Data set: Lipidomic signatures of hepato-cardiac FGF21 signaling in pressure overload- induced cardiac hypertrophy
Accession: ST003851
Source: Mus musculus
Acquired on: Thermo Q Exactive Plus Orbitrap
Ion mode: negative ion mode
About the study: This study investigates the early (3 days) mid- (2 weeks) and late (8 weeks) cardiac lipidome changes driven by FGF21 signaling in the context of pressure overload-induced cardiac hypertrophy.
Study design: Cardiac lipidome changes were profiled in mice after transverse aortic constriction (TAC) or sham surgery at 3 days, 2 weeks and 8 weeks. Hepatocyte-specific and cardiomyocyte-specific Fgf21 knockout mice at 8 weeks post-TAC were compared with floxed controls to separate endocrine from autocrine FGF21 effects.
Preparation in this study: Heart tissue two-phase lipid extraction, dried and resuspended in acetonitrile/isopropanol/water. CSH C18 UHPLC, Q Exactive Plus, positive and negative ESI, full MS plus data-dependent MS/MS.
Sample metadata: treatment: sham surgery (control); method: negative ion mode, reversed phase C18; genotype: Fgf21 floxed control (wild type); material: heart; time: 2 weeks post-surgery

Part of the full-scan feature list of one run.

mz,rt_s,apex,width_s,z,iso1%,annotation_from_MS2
258.9010,30,1.6e6,7,-,-,
180.9721,33,1.5e6,6,-,-,
206.9879,33,4.4e5,6,-,-,
158.9749,35,1.1e7,10,1,8,
159.9744,35,1.5e6,9,-,-,
247.0221,35,8.6e5,9,-,-,
156.9798,35,6.0e5,9,-,-,
187.0965,35,3.8e5,7,-,-,
158.9768,37,2.6e7,8,1,4,
159.9780,37,3.8e6,8,1,11,
274.9568,37,2.3e6,5,1,11,
273.9599,37,1.9e6,5,-,-,
160.9342,37,1.7e6,7,-,-,
173.0294,37,8.1e5,6,1,11,
202.9816,37,6.7e5,7,-,-,
386.9402,37,5.5e5,8,1,41,
258.9008,39,2.7e6,5,1,24,
307.9075,39,6.9e5,11,-,-,
289.9495,39,4.1e5,8,-,-,
162.8921,39,3.6e5,9,-,-,
200.8580,41,8.5e6,19,-,-,
201.8581,41,1.8e6,19,1,6,
198.8636,41,9.4e5,19,-,-,
202.8563,41,4.7e5,20,1,8,
265.1481,43,9.6e5,5,1,13,
293.1760,44,1.9e7,4,1,19,
236.1051,44,2.5e6,4,1,17,
393.1021,44,1.3e6,4,1,17,
221.1541,44,1.3e6,5,1,15,
297.1531,44,6.9e5,6,1,16,
220.1464,44,3.8e5,4,-,-,
215.8453,44,3.7e5,12,-,-,
207.1382,45,2.6e6,5,1,13,
239.1286,45,6.8e5,4,1,16,
256.9064,46,3.4e5,9,-,-,
311.1692,48,1.9e6,7,1,19,C17H27O3S-
199.8503,52,8.2e5,9,1,24,
325.1849,54,2.0e6,7,1,18,
612.3315,56,1.5e7,7,1,33,LPC 22:6; C30H50NO7P [M+HCOO]-
753.1312,57,3.6e5,5,1,36,
524.2786,58,1.2e7,7,1,29,LPE 22:6; C27H44NO7P [M-H]-
508.2684,58,1.5e6,9,1,24,
343.2285,58,3.1e5,5,1,27,
174.9550,59,1.2e6,66,-,-,
588.3314,60,2.6e6,7,1,31,LPC 20:4; C28H50NO7P [M+HCOO]-
552.2740,60,3.8e5,7,1,31,
538.3156,60,3.7e5,6,1,32,
614.3471,61,4.7e5,8,1,38,LPC 22:5; C30H52NO7P [M+HCOO]-
193.9258,61,4.1e5,26,-,-,
339.2005,62,1.4e6,8,1,19,
500.2789,62,1.3e6,7,1,25,
422.3284,62,3.8e5,7,1,27,
319.2283,62,3.6e5,6,1,25,
564.3312,62,8.4e6,8,1,30,LPC 18:2; C26H50NO7P [M+HCOO]-
476.2787,65,6.5e5,8,1,23,LPE 18:2; C23H44NO7P [M-H]-
464.2786,71,3.5e6,7,1,22,
258.9009,71,2.2e6,16,-,-,
193.9258,73,4.6e5,10,-,-,
473.2830,74,8.9e5,6,1,30,
159.9744,74,4.6e5,29,-,-,
342.8558,74,4.5e5,11,-,-,
1035.6649,76,5.2e5,6,1,59,
540.3310,76,4.4e7,6,1,27,
480.3101,76,8.5e5,6,1,23,
689.2599,76,4.1e5,7,1,35,
688.2622,77,3.5e5,7,-,-,
566.3470,79,3.2e6,11,1,29,LPC 18:1; C26H52NO7P [M+HCOO]-
186.1027,79,5.4e5,68,-,-,
452.2789,79,2.4e6,7,1,24,LPE 16:0; C21H44NO7P [M-H]-
478.2944,83,9.6e5,7,1,24,LPE 18:1; C23H46NO7P [M-H]-
524.3364,85,3.9e5,7,1,22,
526.3520,89,3.4e5,7,1,36,
554.3470,90,7.4e5,7,1,29,
436.2840,92,1.3e6,7,1,20,
462.2998,96,6.0e5,7,1,24,
259.9011,97,5.0e5,27,-,-,
401.1432,98,4.0e5,5,-,-,
258.9010,98,2.1e6,22,-,-,
200.8580,100,6.0e6,26,-,-,
198.8636,100,6.5e5,26,-,-,
202.8563,101,3.4e5,26,-,-,
201.8581,102,1.4e6,26,-,-,
199.8503,102,6.7e5,25,-,-,
193.9258,106,4.4e5,24,-,-,
717.2916,107,4.4e5,8,1,36,
1091.7270,107,4.6e5,7,1,64,
568.3624,108,4.1e7,7,1,29,
508.3411,108,6.6e5,7,1,28,C25H51NO7P-
716.2936,108,3.4e5,8,-,-,
193.9258,109,4.4e5,72,-,-,
258.9009,113,2.2e6,4,-,-,
327.2337,113,1.0e6,7,1,26,
456.1616,113,5.3e5,7,1,30,
480.3100,114,6.3e6,8,1,23,
427.1587,114,2.5e6,6,1,21,
258.9009,116,2.3e6,4,-,-,
258.9010,120,2.4e6,6,-,-,
158.9743,121,4.9e6,36,1,4,
159.9744,123,5.8e5,26,1,8,
403.1590,124,1.2e6,6,1,15,
303.2334,125,3.2e5,7,1,25,
429.1745,130,4.2e5,7,-,-,
582.3786,131,3.8e5,9,1,32,LPC 19:0; C27H56NO7P [M+HCOO]-
464.3150,133,1.4e6,8,1,25,
341.8580,133,3.3e5,9,-,-,
379.1596,134,6.0e6,6,1,12,
408.1616,137,5.0e5,8,-,-,
465.3048,154,6.2e5,8,1,32,
199.8503,154,7.3e5,49,-,-,
441.2038,169,5.2e5,8,1,29,
355.1593,172,2.4e6,6,1,11,
384.1618,172,3.7e5,7,1,17,
200.8580,177,1.3e7,9,-,-,
258.9009,177,4.9e6,9,1,2,
201.8581,177,2.9e6,9,-,-,
198.8636,177,1.4e6,9,-,-,
259.9010,177,1.1e6,9,1,7,
202.8563,177,7.3e5,9,-,-,
256.9064,177,4.3e5,9,-,-,
341.8579,179,5.4e5,8,-,-,
158.9742,179,1.5e7,6,1,4,
457.2268,179,6.3e6,5,1,21,
159.9744,179,1.7e6,6,1,7,
723.5959,179,7.2e5,6,1,46,
342.8557,179,6.9e5,7,-,-,
156.9798,179,6.6e5,7,-,-,
557.1520,179,5.9e5,6,1,29,
325.1849,179,4.0e5,8,1,19,C18H29O3S-
311.1692,179,3.5e5,6,1,20,
381.1751,180,7.9e6,5,1,15,
492.3466,191,3.3e5,7,1,35,
865.5039,214,2.2e6,6,1,57,
407.2485,218,3.1e6,5,1,12,
841.5037,224,3.1e5,6,1,48,C48H75O10P [M-H]-
383.1906,229,2.4e6,5,1,14,
867.5196,229,3.2e5,6,1,60,PG 44:11; C50H77O10P [M-H]-
817.5039,232,2.3e6,6,1,50,PG 40:8; C46H75O10P [M-H]-
854.4992,249,5.6e5,9,1,56,
769.5037,254,9.9e5,6,1,46,
896.5465,259,4.8e5,7,1,53,C50H78NO8P [M+HCOO]-
199.8503,260,6.7e5,120,1,24,
830.4993,264,5.2e5,12,1,55,PS 40:8; C46H74NO10P [M-H]-
872.5461,270,2.9e6,8,1,53,PC 40:9; C48H78NO8P [M+HCOO]-
808.4931,273,3.9e5,6,1,54,PE 42:11; C47H72NO8P [M-H]-
857.5196,274,4.4e5,7,1,45,PI 36:4; C45H79O13P [M-H]-
819.5197,277,6.6e5,7,1,51,PG 40:7; C46H77O10P [M-H]-
212.9102,286,3.7e5,135,-,-,
784.4937,286,4.8e6,7,1,49,PE 40:9; C45H72NO8P [M-H]-
922.5622,286,3.4e6,7,1,58,PC 44:12; C52H80NO8P [M+HCOO]-
798.5304,286,3.2e5,9,1,44,
844.5146,287,3.2e5,8,-,-,
848.5460,290,1.5e6,9,1,52,PC 38:7; C46H78NO8P [M+HCOO]-
719.5356,290,5.1e5,6,1,44,SM 32:1;O2; C37H75N2O6P [M+HCOO]-
409.3118,292,4.2e5,6,1,29,
881.5200,294,2.0e6,7,1,54,PI 38:6; C47H79O13P [M-H]-
822.5306,295,4.2e6,7,1,46,PC 36:6; C44H76NO8P [M+HCOO]-
769.5036,298,3.2e5,8,1,53,PG 36:4; C42H75O10P [M-H]-
824.5464,300,3.0e6,7,1,50,
745.5515,302,1.7e6,7,1,42,SM 34:2;O2; C39H77N2O6P [M+HCOO]-
907.5358,302,3.1e5,8,1,62,
834.5094,303,1.3e6,7,1,51,PE 44:12; C49H74NO8P [M-H]-
215.8453,304,4.0e5,69,-,-,
898.5620,305,2.1e6,7,1,52,PC 42:10; C50H80NO8P [M+HCOO]-
771.5193,306,5.6e5,7,1,44,
342.8558,307,3.5e5,18,-,-,
760.4932,307,6.2e5,8,1,50,PE 38:7; C43H72NO8P [M-H]-
810.5094,308,3.7e5,7,1,46,C47H74NO8P [M-H]-
806.4989,309,3.4e5,13,1,53,PS 38:6; C44H74NO10P [M-H]-
848.5460,310,5.4e6,12,1,54,PC 38:7; C46H78NO8P [M+HCOO]-
734.4779,313,8.3e5,7,1,48,C41H70NO8P [M-H]-
924.5778,313,7.6e5,7,1,64,PC 44:11; C52H82NO8P [M+HCOO]-
857.5197,314,3.3e6,7,1,47,
258.9009,314,1.2e6,11,-,-,
798.5302,315,3.4e5,7,1,54,PC 34:4; C42H76NO8P [M+HCOO]-
793.5032,319,5.2e5,8,1,54,PG 38:6; C44H75O10P [M-H]-
814.5404,322,4.9e5,8,1,54,C47H78NO8P [M-H]-
1024.4927,322,3.9e5,14,1,38,
988.5385,322,3.5e5,11,-,-,
874.5613,322,6.9e7,9,1,53,
768.4979,322,6.0e5,8,1,43,
760.4929,324,3.7e6,7,1,46,PE 38:7; C43H72NO8P [M-H]-
883.5345,324,1.5e6,9,1,50,
810.5088,324,1.3e6,7,1,54,PE 42:10; C47H74NO8P [M-H]-
1023.4911,325,5.8e5,15,-,-,
833.5196,326,1.4e6,7,1,47,
848.5458,330,1.4e6,10,1,54,PC 38:7; C46H78NO8P [M+HCOO]-
774.5299,330,1.1e6,9,1,44,PC 32:2; C40H76NO8P [M+HCOO]-
341.8579,330,3.4e5,14,-,-,
342.8557,330,4.5e5,15,-,-,
733.5513,333,1.6e6,8,1,44,SM 33:1;O2; C38H77N2O6P [M+HCOO]-
859.5353,336,1.7e6,8,1,50,
836.5456,337,5.2e6,7,1,50,
200.8580,338,2.1e6,12,-,-,
258.9008,338,7.3e5,10,-,-,
201.8581,338,4.9e5,11,-,-,
820.5145,340,1.6e6,10,1,47,
935.4381,342,1.2e6,11,-,-,
934.4402,342,3.3e5,11,-,-,
786.5092,343,5.3e7,9,1,51,
886.4342,344,2.3e6,6,1,68,
936.4407,345,7.3e5,11,-,-,
850.5612,346,7.6e6,10,1,48,
883.5353,346,5.3e5,8,1,56,
900.5774,347,5.5e5,10,1,51,
847.5333,347,4.3e5,10,-,-,
824.5459,348,4.1e6,8,1,51,
800.5457,350,2.1e6,19,1,47,PC 34:3; C42H78NO8P [M+HCOO]-
846.5299,350,8.4e5,9,-,-,
736.4934,350,5.4e5,6,1,51,C41H72NO8P [M-H]-
876.5775,352,2.3e6,9,1,54,
763.5616,352,7.2e5,8,1,38,
760.4931,352,6.4e5,9,1,48,C43H72NO8P [M-H]-
258.9009,354,7.4e5,7,-,-,
745.5040,354,8.9e6,9,1,43,
200.8580,354,2.2e6,8,-,-,
862.5615,354,2.0e6,11,1,51,PC 39:7; C47H80NO8P [M+HCOO]-
201.8582,354,5.3e5,8,-,-,
718.4828,355,4.7e5,8,1,43,
845.4287,355,4.1e5,7,1,57,
858.5664,360,1.1e6,9,1,51,
826.5618,361,2.2e7,10,1,48,
748.4932,361,7.8e5,8,1,47,
186.1027,361,5.6e5,272,-,-,
871.5352,361,4.1e5,10,1,56,
812.5459,363,5.1e5,9,1,44,
975.4911,364,3.5e5,12,-,-,
744.4985,368,4.3e5,8,-,-,
762.5091,370,4.6e6,8,1,47,PE 38:6; C43H74NO8P [M-H]-
812.5250,370,1.6e6,8,1,52,C47H76NO8P [M-H]-
736.4934,371,1.0e6,7,1,45,PE 36:5; C41H72NO8P [M-H]-
860.5825,374,3.7e5,8,1,55,
215.8453,375,3.2e5,13,-,-,
200.8580,376,4.2e6,12,-,-,
258.9009,376,1.4e6,11,-,-,
201.8581,376,9.4e5,12,-,-,
198.8636,376,4.2e5,12,-,-,
342.8558,377,8.3e5,10,-,-,
341.8580,377,4.6e5,8,-,-,
156.9798,377,3.6e5,4,-,-,
788.5452,378,5.6e5,8,1,50,
212.9101,378,5.4e5,15,-,-,
937.4543,378,4.3e5,5,1,55,
888.4504,378,4.2e5,4,1,55,
904.4454,378,4.1e5,4,1,66,
158.9742,379,8.5e6,7,1,3,
788.5249,379,3.7e6,9,1,52,PE 40:7; C45H76NO8P [M-H]-
774.5087,379,2.5e6,5,1,48,
159.9743,379,1.1e6,6,1,6,
733.5034,379,5.3e5,5,1,44,PG 33:1; C39H75O10P [M-H]-
773.5361,379,3.6e5,5,1,52,
822.5304,379,3.4e5,5,1,55,
804.5193,380,5.6e6,6,1,49,
762.5085,380,2.1e6,9,1,53,PE 38:6; C43H74NO8P [M-H]-
514.2756,380,2.0e6,5,1,30,
485.2731,380,1.9e6,4,1,23,
745.5030,380,9.5e5,5,1,34,PG 34:2; C40H75O10P [M-H]-
802.5396,380,3.6e5,5,1,54,
744.4980,381,5.2e5,6,-,-,
747.5665,383,9.2e6,8,1,43,
791.5439,385,9.3e5,10,1,30,
850.5609,386,2.4e8,9,1,53,PC 38:6; C46H80NO8P [M+HCOO]-
790.5398,386,1.8e6,9,-,-,
840.5334,386,4.4e5,11,-,-,
909.5504,387,6.3e6,6,1,54,
738.5085,387,5.2e6,7,1,46,PE 36:4; C41H74NO8P [M-H]-
964.5377,387,4.8e5,18,1,59,
770.5135,390,2.4e7,7,1,47,
750.5295,392,1.3e6,10,-,-,PC 30:0; C38H76NO8P [M+HCOO]-
830.5354,392,6.4e5,12,1,48,
919.4430,392,4.7e5,6,1,51,
999.4910,392,4.5e5,23,1,60,
751.5328,394,6.2e5,10,1,24,
876.5768,399,1.8e7,9,1,53,
814.5613,399,3.5e5,13,1,53,
744.4980,399,3.3e5,9,-,-,
186.1026,399,5.2e5,24,-,-,
773.5822,403,1.8e6,9,1,47,SM 36:2;O2; C41H81N2O6P [M+HCOO]-
834.5304,407,2.3e7,10,1,51,PS 40:6; C46H78NO10P [M-H]-
934.4557,407,5.3e5,6,1,60,
937.4542,407,4.9e5,8,1,53,
844.5506,407,4.1e5,10,1,54,
790.5401,408,3.7e5,10,-,-,C45H78NO8P [M-H]-
200.8579,409,9.7e5,9,-,-,
732.4984,409,4.6e5,7,1,50,
810.5666,409,4.5e5,8,1,40,
776.5451,410,1.6e6,13,1,49,
911.4378,411,5.2e5,17,1,54,
892.5352,413,1.2e6,15,1,45,
985.4754,415,7.5e5,9,1,67,
885.5503,416,8.0e7,7,1,52,PI 38:4; C47H83O13P [M-H]-
902.5915,417,4.1e5,8,1,81,
826.5612,418,4.4e7,9,1,51,
889.5626,418,4.9e5,8,-,-,
762.5087,418,1.6e8,10,1,47,PE 38:6; C43H74NO8P [M-H]-
829.5701,418,1.3e6,9,1,17,
766.5385,418,3.2e5,8,-,-,
862.4336,420,5.5e6,13,1,64,
821.5348,420,1.5e6,8,1,47,
911.5663,421,3.4e6,7,1,51,
746.5140,422,8.5e5,8,-,-,
852.5765,424,2.0e7,9,1,50,
720.4979,424,1.3e6,8,-,-,C41H72NO7P [M-H]-
721.5022,425,9.6e5,9,1,31,
580.4951,425,3.9e5,8,1,48,
864.5771,427,7.0e5,10,1,46,PC 39:6; C47H82NO8P [M+HCOO]-
938.4557,427,3.3e5,10,1,44,
200.8579,427,3.1e5,14,-,-,
749.5819,428,1.9e6,9,1,46,SM 34:0;O2; C39H81N2O6P [M+HCOO]-
788.5247,429,1.0e8,10,1,50,PE 40:7; C45H76NO8P [M-H]-
888.4496,429,4.2e6,10,1,60,
937.4536,429,5.1e5,14,-,-,
847.4438,430,1.7e6,7,1,57,
772.5295,430,4.0e5,8,1,44,
861.5503,432,1.2e7,7,1,47,
818.5350,433,4.3e5,19,-,-,
747.5194,434,4.3e7,9,1,43,PG 34:1; C40H77O10P [M-H]-
834.5664,435,2.7e7,9,1,51,
811.5328,435,8.2e5,16,-,-,
878.5927,435,7.7e5,11,1,50,PC 40:6; C48H84NO8P [M+HCOO]-
802.5615,435,7.2e7,10,1,48,
742.5408,435,5.0e5,10,1,47,
810.5296,437,1.7e6,16,-,-,
752.5499,437,5.7e5,10,1,54,
159.9743,437,5.1e5,15,1,12,
951.4904,440,3.3e5,13,1,59,
159.9744,441,4.9e5,32,-,-,
836.5449,443,6.1e5,16,1,56,
722.5140,444,6.1e5,9,1,45,
761.5822,445,9.0e5,10,1,50,
848.5455,447,3.3e6,13,1,55,
814.5404,448,1.2e6,8,1,52,PE 42:8; C47H78NO8P [M-H]-
864.5769,448,6.2e6,10,1,54,
860.5821,448,3.3e6,12,1,54,C49H83NO9P-
828.5775,450,1.8e7,12,1,50,
738.5093,450,1.1e7,9,1,45,
887.4379,450,3.7e5,9,-,-,
797.5349,451,4.5e5,9,1,45,PG 38:4; C44H79O10P [M-H]-
786.5300,454,9.0e5,17,-,-,PS 36:2; C42H78NO10P [M-H]-
764.5444,456,8.3e5,7,1,45,
787.5335,457,4.5e5,16,-,-,
836.5819,459,1.4e7,11,1,51,C47H83NO9P-
776.5244,461,1.1e6,12,1,52,
186.1026,461,5.2e5,38,-,-,
764.5249,463,1.6e7,12,1,48,PE 38:5; C43H76NO8P [M-H]-
913.4538,464,5.9e5,11,1,46,
864.4499,465,4.0e5,13,-,-,
878.5927,466,6.8e5,10,1,49,PC 40:6; C48H84NO8P [M+HCOO]-
887.5664,467,2.3e6,9,1,48,
862.5974,468,1.3e6,11,1,54,C48H84NO7P [M+HCOO]-
852.5766,469,4.3e6,12,1,53,PC 38:5; C46H82NO8P [M+HCOO]-
889.5726,469,3.2e5,10,1,23,
714.5088,470,7.0e6,9,1,43,
790.5400,470,1.4e6,12,1,55,PE 40:6; C45H78NO8P [M-H]-
814.4338,470,5.6e5,6,1,52,
810.5660,472,2.7e6,12,1,49,C44H80NO7P [M+HCOO]-
1462.0276,472,3.5e5,8,1,89,
746.5142,475,1.5e8,10,1,48,
846.4387,475,1.5e7,10,1,56,
1494.0327,475,2.4e6,8,1,85,
844.4442,475,8.4e5,10,1,51,
790.5611,477,4.1e5,25,1,44,
894.4446,477,3.4e5,14,-,-,
895.4427,478,8.7e5,17,1,54,
899.5665,478,3.5e5,11,1,60,PI 39:4; C48H85O13P [M-H]-
159.9744,481,5.6e5,36,-,-,
776.5242,484,1.1e7,9,1,47,PE 39:6; C44H76NO8P [M-H]-
876.4493,484,6.8e5,10,1,64,
824.5457,484,6.4e5,14,1,50,
740.5249,485,5.6e6,10,1,44,PE 36:3; C41H76NO8P [M-H]-
840.5765,485,1.1e6,12,1,49,
840.4495,485,4.2e5,10,1,59,
772.5299,488,6.2e7,11,1,50,C45H76NO7P [M-H]-
872.4548,488,6.0e6,9,1,58,
920.4607,491,3.2e5,12,-,-,
921.4590,492,1.1e6,13,1,55,
802.5403,492,5.0e5,13,1,50,PE 41:7; C46H78NO8P [M-H]-
836.5468,492,3.6e5,19,1,57,
812.5465,494,4.5e5,20,1,45,
866.5929,495,3.1e5,13,-,-,PC 39:5; C47H84NO8P [M+HCOO]-
200.8580,496,1.9e6,29,-,-,
201.8581,496,4.3e5,31,-,-,
258.9008,497,6.3e5,29,-,-,
748.5300,499,6.4e6,11,1,49,
786.5666,499,1.6e6,12,1,44,C43H81NO9P-
812.5826,500,1.6e6,14,1,54,C44H82NO7P [M+HCOO]-
766.5306,500,4.5e5,16,-,-,
764.5250,501,4.5e6,16,-,-,PE 38:5; C43H76NO8P [M-H]-
761.5350,501,5.1e5,14,-,-,PG 35:1; C41H79O10P [M-H]-
765.5282,504,2.1e6,15,-,-,
342.8558,504,3.7e5,14,-,-,
848.5823,506,8.1e5,8,1,46,
838.5980,506,2.5e6,9,1,54,
816.5775,506,2.4e6,8,1,47,PC 35:2; C43H82NO8P [M+HCOO]-
775.5497,509,4.9e5,12,-,-,
1027.5228,511,4.0e5,24,1,70,
832.5513,513,1.2e6,13,1,51,
774.5460,513,1.1e6,13,-,-,
854.5930,513,9.9e5,10,1,53,PC 38:4; C46H84NO8P [M+HCOO]-
798.5452,513,4.8e5,12,1,58,
777.6046,514,7.1e5,11,-,-,
